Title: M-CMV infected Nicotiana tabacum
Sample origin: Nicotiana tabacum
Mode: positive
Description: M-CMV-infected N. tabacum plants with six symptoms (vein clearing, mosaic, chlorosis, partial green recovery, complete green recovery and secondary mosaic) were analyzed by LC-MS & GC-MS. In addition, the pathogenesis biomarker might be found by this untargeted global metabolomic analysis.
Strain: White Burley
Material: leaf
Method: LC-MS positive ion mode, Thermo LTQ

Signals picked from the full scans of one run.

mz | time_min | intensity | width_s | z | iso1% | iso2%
644.7 | 5.24 | 2.8e4 | 2 | - | - | -
397.2 | 5.24 | 2.0e4 | 3 | - | - | -
358.4 | 5.24 | 1.4e4 | 2 | - | - | -
374.2 | 5.26 | 6.6e4 | 4 | - | - | -
729.5 | 5.26 | 5.2e4 | 2 | - | - | -
697.7 | 5.26 | 3.7e4 | 4 | - | - | -
299.3 | 5.26 | 2.2e4 | 2 | - | - | -
160.4 | 5.26 | 1.9e4 | 4 | - | - | -
414.5 | 5.26 | 1.6e4 | 6 | - | - | -
696.4 | 5.27 | 7.7e4 | 2 | - | - | -
663.1 | 5.27 | 5.8e4 | 3 | - | - | -
478.2 | 5.27 | 4.1e4 | 3 | - | - | -
879.3 | 5.27 | 2.6e4 | 3 | - | - | -
483.4 | 5.27 | 2.4e4 | 3 | - | - | -
739.2 | 5.27 | 2.1e4 | 4 | - | - | -
699.2 | 5.27 | 2.0e4 | 2 | - | - | -
878.0 | 5.27 | 1.9e4 | 17 | - | - | -
799.5 | 5.27 | 1.5e4 | 5 | - | - | -
337.4 | 5.27 | 5.4e4 | 2 | - | - | -
662.2 | 5.27 | 4.8e4 | 2 | - | - | -
355.2 | 5.27 | 3.9e4 | 5 | - | - | -
386.2 | 5.27 | 1.6e4 | 4 | - | - | -
929.8 | 5.27 | 1.5e4 | 7 | 1 | 88 | -
676.1 | 5.28 | 3.5e4 | 2 | - | - | -
723.5 | 5.28 | 2.0e4 | 2 | - | - | -
696.9 | 5.29 | 2.6e4 | 2 | - | - | -
675.5 | 5.29 | 2.5e4 | 3 | 1 | 67 | -
674.6 | 5.29 | 2.3e4 | 4 | - | - | -
718.3 | 5.29 | 1.7e4 | 3 | - | - | -
705.8 | 5.29 | 1.6e4 | 5 | - | - | -
343.3 | 5.29 | 7.0e4 | 5 | - | - | -
907.2 | 5.29 | 3.5e4 | 4 | - | - | -
730.6 | 5.29 | 2.8e4 | 4 | 1 | 39 | -
680.2 | 5.29 | 2.3e4 | 2 | - | - | -
698.5 | 5.29 | 2.1e4 | 3 | - | - | -
230.2 | 5.29 | 1.9e4 | 5 | - | - | -
929.5 | 5.29 | 1.6e4 | 2 | - | - | -
732.5 | 5.29 | 1.5e4 | 4 | - | - | -
264.0 | 5.29 | 1.5e4 | 2 | - | - | -
643.1 | 5.30 | 2.0e4 | 3 | - | - | -
